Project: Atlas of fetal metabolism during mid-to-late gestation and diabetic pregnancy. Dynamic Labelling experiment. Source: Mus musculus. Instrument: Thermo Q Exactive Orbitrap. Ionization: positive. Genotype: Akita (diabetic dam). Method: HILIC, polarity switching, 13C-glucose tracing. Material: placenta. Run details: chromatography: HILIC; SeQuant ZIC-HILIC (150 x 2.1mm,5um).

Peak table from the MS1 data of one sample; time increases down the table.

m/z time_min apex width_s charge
322.8780 22.55 9.8e3 26 -
232.0396 22.55 8.6e3 167 -
240.9424 22.55 5.7e3 32 -
300.9089 22.55 4.5e3 39 -
85.0651 22.55 4.1e3 104 -
280.9347 22.55 3.3e3 19 -
462.8550 22.55 3.1e3 26 -
133.0856 22.55 3.0e3 19 -
594.7716 22.55 2.9e3 13 -
240.9296 22.61 1.4e4 33 -
366.8679 22.61 8.9e3 29 -
422.8373 22.61 6.0e3 26 -
262.9117 22.61 5.8e3 26 -
550.8098 22.61 5.6e3 23 -
572.7904 22.61 5.1e3 29 -
488.8084 22.61 4.4e3 26 -
139.0862 22.61 4.2e3 131 -
528.8262 22.61 3.8e3 16 -
89.1076 22.61 3.7e3 98 -
266.8958 22.61 3.2e3 13 -
174.1119 22.61 2.9e3 33 -
200.9379 22.61 2.7e3 13 -
110.0964 22.61 2.3e3 23 -
272.9140 22.67 8.1e3 60 -
388.8496 22.67 6.7e3 19 -
306.9009 22.67 6.7e3 53 -
644.7664 22.67 4.1e3 13 -
96.0446 22.67 3.5e3 259 -
344.2265 22.67 2.8e3 23 -
316.9037 22.72 7.2e3 53 -
346.8934 22.72 4.6e3 17 -
228.0057 22.72 4.6e3 33 -
356.8543 22.72 4.1e3 26 -
229.1428 22.72 2.5e3 26 -
286.9270 22.77 2.0e4 60 -
188.1751 22.77 1.1e4 82 -
584.7982 22.77 8.8e3 16 -
290.8829 22.77 7.2e3 29 -
352.8984 22.77 6.0e3 20 -
484.8404 22.77 5.9e3 20 -
393.4423 22.77 5.3e3 16 -
478.8355 22.77 5.1e3 20 -
418.8701 22.77 4.3e3 16 -
351.4511 22.77 4.0e3 16 -
280.1201 22.77 3.6e3 46 -
396.8469 22.77 3.1e3 16 -
140.0814 22.77 2.4e3 17 -
102.0551 22.83 4.9e4 81 -
90.0916 22.83 4.1e4 683 -
413.8581 22.83 1.5e4 13 -
531.8136 22.83 6.6e3 13 -
487.8390 22.83 6.3e3 13 -
484.8935 22.83 5.9e3 23 -
312.9062 22.83 5.2e3 13 -
548.8629 22.83 4.8e3 13 -
656.7738 22.83 3.3e3 13 -
658.7722 22.88 4.0e4 16 -
592.8002 22.88 4.0e4 16 -
614.8086 22.88 3.9e4 16 -
530.8266 22.88 3.7e4 20 -
508.8450 22.88 3.6e4 16 -
435.8535 22.88 3.1e4 16 -
592.8265 22.88 2.9e4 16 -
636.7904 22.88 2.7e4 16 -
393.8625 22.88 2.6e4 16 -
698.7902 22.88 2.2e4 16 -
519.8371 22.88 2.0e4 10 -
466.8401 22.88 1.9e4 13 -
499.8264 22.88 1.8e4 13 -
720.7728 22.88 1.7e4 13 -
764.7358 22.88 1.5e4 13 -
804.7551 22.88 1.5e4 13 -
698.7629 22.88 1.4e4 13 -
72.0812 22.88 1.2e4 198 -
477.8445 22.88 1.2e4 10 -
742.7542 22.88 1.1e4 13 -
358.8909 22.88 9.8e3 13 -
466.8547 22.88 9.2e3 13 -
634.8181 22.88 8.5e3 13 -
354.8936 22.88 7.7e3 43 -
89.0712 22.88 7.6e3 246 -
738.8079 22.88 7.6e3 13 -
447.8480 22.88 6.9e3 13 -
129.0907 22.88 5.5e3 364 -
447.3453 22.88 5.5e3 13 -
128.9478 22.94 6.3e4 20 -
252.9274 22.94 2.6e4 72 -
128.9464 22.94 1.9e4 23 -
256.0578 22.94 1.9e4 26 -
128.9449 22.94 1.4e4 20 -
143.1062 22.94 9.1e3 441 -
353.2055 22.99 6.8e4 17 1
400.2424 22.99 6.5e4 17 1
180.9634 22.99 5.9e4 63 -
193.1330 22.99 4.4e4 20 -
314.3038 22.99 4.3e4 13 -
313.1743 22.99 3.5e4 20 -
375.1874 22.99 3.3e4 17 -
283.1641 22.99 2.7e4 17 -
335.1951 22.99 2.6e4 17 -
406.2204 22.99 2.5e4 13 -
370.2319 22.99 2.3e4 17 -
428.2025 22.99 2.1e4 13 -
144.9925 22.99 1.7e4 63 -
171.1374 22.99 1.1e4 23 -
127.9694 22.99 9.4e3 27 -
235.1687 22.99 8.7e3 260 -
145.9796 22.99 8.5e3 20 -
112.0758 22.99 8.0e3 236 -
215.1633 22.99 7.6e3 369 -
100.9791 22.99 7.3e3 66 -
136.0753 22.99 6.9e3 369 -
234.9290 22.99 5.8e3 137 -
138.0658 22.99 4.5e3 328 -
163.0748 23.05 7.7e4 13 -
234.1843 23.05 7.0e4 13 -
220.1324 23.05 6.8e4 13 -
173.1167 23.05 6.4e4 17 -
194.1147 23.05 6.1e4 13 -
319.2828 23.05 5.8e4 10 -
199.1686 23.05 5.4e4 17 -
161.0956 23.05 5.3e4 13 -
107.0703 23.05 5.1e4 17 -
318.2988 23.05 5.0e4 10 -
211.1686 23.05 4.8e4 17 -
218.9480 23.05 4.4e4 17 -
193.1581 23.05 4.3e4 13 -
170.1170 23.05 4.1e4 17 -
296.9249 23.05 4.1e4 17 -
153.0905 23.05 3.6e4 13 -
336.3094 23.05 3.3e4 13 -
111.1168 23.05 3.2e4 27 -
212.1637 23.05 3.2e4 10 -
415.2095 23.05 3.1e4 13 -
151.0960 23.05 3.1e4 17 -
214.1793 23.05 3.0e4 13 -
135.0801 23.05 3.0e4 13 -
286.2729 23.05 2.9e4 13 -
294.2051 23.05 2.9e4 13 -
222.1482 23.05 2.9e4 10 -
219.0983 23.05 2.8e4 17 -
177.0540 23.05 2.7e4 13 -
123.1167 23.05 2.6e4 17 -
123.0803 23.05 2.5e4 20 -
315.2516 23.05 2.5e4 13 -
274.9427 23.05 2.5e4 16 -
175.1476 23.05 2.4e4 13 -
200.1639 23.05 2.4e4 13 -
198.0003 23.05 2.3e4 13 -
137.0956 23.05 2.3e4 17 -
125.0959 23.05 2.3e4 17 -
329.0037 23.05 2.2e4 17 -
197.1530 23.05 2.2e4 17 -
327.0066 23.05 2.2e4 13 -
249.1841 23.05 2.2e4 10 -
177.1268 23.05 2.2e4 13 -
340.3195 23.05 2.1e4 13 -
227.1998 23.05 2.1e4 13 -
166.0858 23.05 2.1e4 10 -
107.0856 23.05 2.0e4 17 -
89.0600 23.05 1.9e4 46 -
346.3301 23.05 1.9e4 10 -
317.9958 23.05 1.8e4 23 -
135.1164 23.05 1.7e4 20 -
219.9822 23.05 1.7e4 13 -
262.2367 23.05 1.7e4 20 -
195.1373 23.05 1.6e4 13 -
213.1841 23.05 1.5e4 13 -
197.0164 23.05 1.5e4 17 -
183.1011 23.05 1.5e4 17 -
111.0805 23.05 1.5e4 62 -
121.1010 23.05 1.5e4 17 -
240.9297 23.05 1.4e4 17 -
261.1589 23.05 1.4e4 10 -
335.1561 23.05 1.4e4 17 -
209.1531 23.05 1.3e4 13 -
230.9156 23.05 1.2e4 17 -
115.0753 23.05 1.2e4 158 -
141.0906 23.05 1.2e4 435 -
151.1113 23.05 1.2e4 108 -
153.1269 23.05 1.2e4 27 -
178.9556 23.05 1.1e4 20 -
139.1113 23.05 1.1e4 508 -
255.2307 23.05 1.1e4 13 -
167.1062 23.05 1.0e4 266 -
133.1007 23.05 1.0e4 20 -
183.1375 23.05 1.0e4 17 -
81.0702 23.05 1.0e4 33 -
169.1218 23.05 9.5e3 54 -
269.2467 23.05 9.2e3 20 -
250.9990 23.05 9.0e3 17 -
171.1011 23.05 8.8e3 33 -
186.1483 23.05 8.7e3 13 -
185.1531 23.05 8.5e3 20 -
223.1685 23.05 8.5e3 17 -
181.1217 23.05 8.1e3 20 -
123.9641 23.05 7.6e3 24 -
143.9844 23.05 7.6e3 43 -
284.9192 23.05 7.5e3 52 -
93.0701 23.05 6.7e3 106 -
186.9114 23.05 6.6e3 54 -
156.1015 23.05 6.2e3 181 -
179.1061 23.05 6.1e3 29 -
105.0699 23.05 6.1e3 23 -
202.9330 23.05 5.8e3 42 -
158.1535 23.10 7.5e4 13 -
238.1792 23.10 6.2e4 13 -
360.3219 23.10 5.8e4 13 -
117.0698 23.10 5.2e4 17 -
228.2313 23.10 4.6e4 13 -
100.0758 23.10 4.0e4 275 -
146.9799 23.10 3.3e4 20 -
272.2573 23.10 3.2e4 17 -
280.2624 23.10 3.2e4 13 -
336.3245 23.10 3.0e4 10 -
172.1690 23.10 3.0e4 17 -
142.1223 23.10 2.9e4 17 -
119.0854 23.10 2.8e4 20 -
125.0708 23.10 2.7e4 20 -
335.1237 23.10 2.4e4 17 -
196.1691 23.10 2.3e4 13 -
144.1379 23.10 2.2e4 17 -
186.1847 23.10 2.1e4 13 -
156.1378 23.10 2.1e4 17 -
198.1846 23.10 1.9e4 13 -
226.1794 23.10 1.8e4 13 -
121.9660 23.10 1.6e4 20 -
168.1378 23.10 1.4e4 13 -
154.1222 23.10 1.4e4 13 -
112.1074 23.10 1.3e4 13 -
206.9425 23.10 1.3e4 57 -
137.1320 23.10 1.1e4 52 -
151.0862 23.10 1.0e4 23 -
180.1014 23.10 1.0e4 30 -
184.1690 23.10 8.7e3 27 -
140.1065 23.10 8.7e3 13 -
165.1270 23.10 6.5e3 23 -
99.0805 23.10 5.8e3 57 -
126.0548 23.10 4.9e3 83 -
95.0606 23.16 6.7e4 65 -
200.2002 23.16 4.9e4 13 -
210.1846 23.16 3.0e4 13 -
247.1793 23.16 2.8e4 13 -
112.1079 23.16 2.0e4 31 -
169.1330 23.16 1.6e4 20 -
162.9529 23.16 1.4e4 40 -
113.1086 23.16 1.2e4 14 -
166.1222 23.16 1.0e4 10 -
202.9453 23.16 4.4e3 64 -
122.0962 23.21 3.8e4 17 -
295.0692 23.21 3.6e4 10 -
393.8625 23.27 5.2e3 59 -
680.4773 23.33 5.5e4 24 1
274.2728 23.33 4.7e4 14 -
685.4328 23.33 2.0e4 20 1
341.3510 23.33 1.3e4 31 1
369.3824 23.33 1.2e4 28 1
158.0959 23.33 1.2e4 17 -
154.0526 23.33 1.0e4 45 -
122.0599 23.33 8.9e3 103 -
409.1420 23.33 6.8e3 45 -
387.1601 23.33 6.1e3 38 -
602.2182 23.33 3.3e3 21 -
246.2417 23.39 6.6e4 17 1
128.9482 23.39 4.7e4 155 -
216.0656 23.39 3.4e4 105 -
218.2106 23.39 2.1e4 21 -
313.3199 23.39 1.7e4 31 -
145.0755 23.39 1.1e4 17 -
144.0804 23.39 7.2e3 14 -
130.0647 23.39 4.4e3 28 -
822.7377 23.39 3.4e3 59 -
405.1706 23.39 3.0e3 35 -
285.2888 23.50 8.2e3 28 -
512.5016 23.50 6.6e3 25 -
182.0840 23.50 4.3e3 187 -
383.1262 23.50 4.1e3 49 -
213.0355 23.50 3.3e3 28 -
581.8355 23.50 2.6e3 35 -
168.0683 23.56 6.2e4 69 -
232.0396 23.56 1.3e4 72 -
128.9371 23.56 5.4e3 72 -
103.0866 23.56 3.4e3 93 -
72.0448 23.56 3.3e3 138 -
88.0218 23.56 2.9e3 21 -
147.0801 23.56 2.6e3 25 -
130.1223 23.62 2.7e4 135 1
647.4560 23.62 1.0e4 32 1
427.1524 23.62 4.4e3 49 -
132.0763 23.62 3.9e3 186 -
140.0700 23.62 2.4e3 17 -
193.0014 23.62 2.2e3 48 -
540.5328 23.68 4.9e3 31 -
176.0346 23.68 2.9e3 35 -
212.1638 23.73 2.7e3 24 -
112.1028 23.73 2.5e3 66 -
388.2527 23.79 3.0e3 14 -
160.9664 23.79 2.9e3 24 -
78.9560 23.79 2.0e3 25 -
355.3667 23.85 3.3e3 103 -
194.0974 23.85 3.1e3 66 -
793.7625 23.85 3.0e3 35 -
369.0218 23.91 5.6e4 59 1
112.1079 23.91 2.3e4 48 -
413.0113 23.91 1.0e4 66 1
206.0241 23.91 6.3e3 107 -
171.1007 23.91 3.2e3 66 -
163.0383 23.91 2.9e3 27 -
488.4149 23.91 2.6e3 31 -
388.1951 23.91 1.9e3 38 -
112.0506 23.97 2.4e3 38 -
152.1064 23.97 2.0e3 31 -
101.0791 23.97 1.9e3 24 -
572.8016 24.03 2.6e3 55 -
156.0415 24.08 5.3e3 203 -
95.0857 24.14 5.7e4 75 -
711.7528 24.14 2.9e3 51 -
113.1182 24.20 6.2e3 52 -
213.0355 24.20 2.6e3 13 -
208.9333 24.20 2.5e3 31 -
128.9744 24.20 2.4e3 31 -
286.2729 24.20 2.3e3 34 -
98.9843 24.20 2.2e3 41 -
177.1267 24.20 2.1e3 41 -
99.0805 24.25 2.8e3 86 -
400.8361 24.25 2.6e3 24 -
209.1528 24.25 2.5e3 55 -
244.1900 24.25 2.1e3 31 -
446.4242 24.31 3.8e3 159 -
87.0443 24.31 2.7e3 45 -
78.9560 24.31 2.2e3 31 -
268.1029 24.37 2.4e3 24 -
165.0906 24.37 2.4e3 48 -
242.2830 24.37 2.3e3 17 -
526.4290 24.37 2.2e3 45 -
866.7239 24.42 2.9e3 34 -
482.4030 24.42 2.7e3 103 -
96.0807 24.42 2.5e3 62 -
123.0914 24.42 2.3e3 62 -
530.4060 24.48 2.8e3 31 -
240.1697 24.48 2.5e3 48 -
222.1118 24.48 2.4e3 31 -
255.2307 24.48 2.4e3 114 -
319.2829 24.48 2.2e3 28 -
314.1779 24.54 4.0e3 114 -
103.9557 24.54 2.5e3 58 -
280.1612 24.54 2.5e3 62 -
223.1684 24.54 2.5e3 31 -
214.1793 24.54 2.4e3 42 -
112.1079 24.59 2.6e4 28 -
112.0990 24.59 4.1e3 148 -
148.0963 24.59 3.0e3 45 -
127.0992 24.59 2.9e3 42 -
157.0851 24.59 2.9e3 62 -
371.3139 24.59 2.5e3 45 -
95.0857 24.65 6.6e4 31 -
128.9684 24.65 5.3e3 42 -
112.1245 24.65 4.5e3 97 -
344.2265 24.65 3.6e3 244 -
866.7564 24.65 3.2e3 21 -
529.9225 24.65 3.1e3 76 -
226.1065 24.65 2.8e3 86 -
101.0711 24.65 2.5e3 65 -
336.3245 24.65 2.4e3 34 -
137.0707 24.65 2.3e3 31 -
212.9352 24.65 2.3e3 24 -
771.7813 24.72 3.0e3 35 -
225.1841 24.72 2.7e3 93 -
283.2814 24.72 2.4e3 69 -
314.3043 24.72 2.2e3 31 -
824.7630 24.72 2.2e3 31 -
195.1373 24.77 3.5e3 97 -
398.8833 24.77 2.6e3 45 -
97.0398 24.77 2.5e3 76 -
128.9384 24.83 6.0e3 42 -
884.7904 24.83 3.2e3 72 -
112.1289 24.83 2.4e3 69 -
261.1587 24.83 2.4e3 38 -
95.0857 24.88 6.7e4 21 -
113.1184 24.94 7.3e3 52 -
285.1793 24.94 2.2e3 31 -
120.0554 24.94 2.1e3 55 -
112.1215 25.00 3.4e3 24 -
438.3769 25.00 2.9e3 93 -
286.2728 25.00 2.3e3 35 -
115.0502 25.00 1.9e3 21 -
150.1118 25.05 3.2e3 35 -
432.2783 25.05 2.7e3 31 -
319.8938 25.05 2.3e3 59 -
181.0965 25.05 2.1e3 41 -
223.1684 25.12 2.6e3 24 -
452.3192 25.12 2.4e3 42 -
129.0702 25.12 2.4e3 21 -
200.2002 25.12 2.3e3 27 -
253.1786 25.12 2.3e3 55 -
95.0857 25.17 7.2e4 17 -
361.0319 25.17 3.2e3 141 -
138.0547 25.17 2.7e3 34 -
138.0906 25.17 2.5e3 24 -
360.3220 25.17 2.4e3 35 -
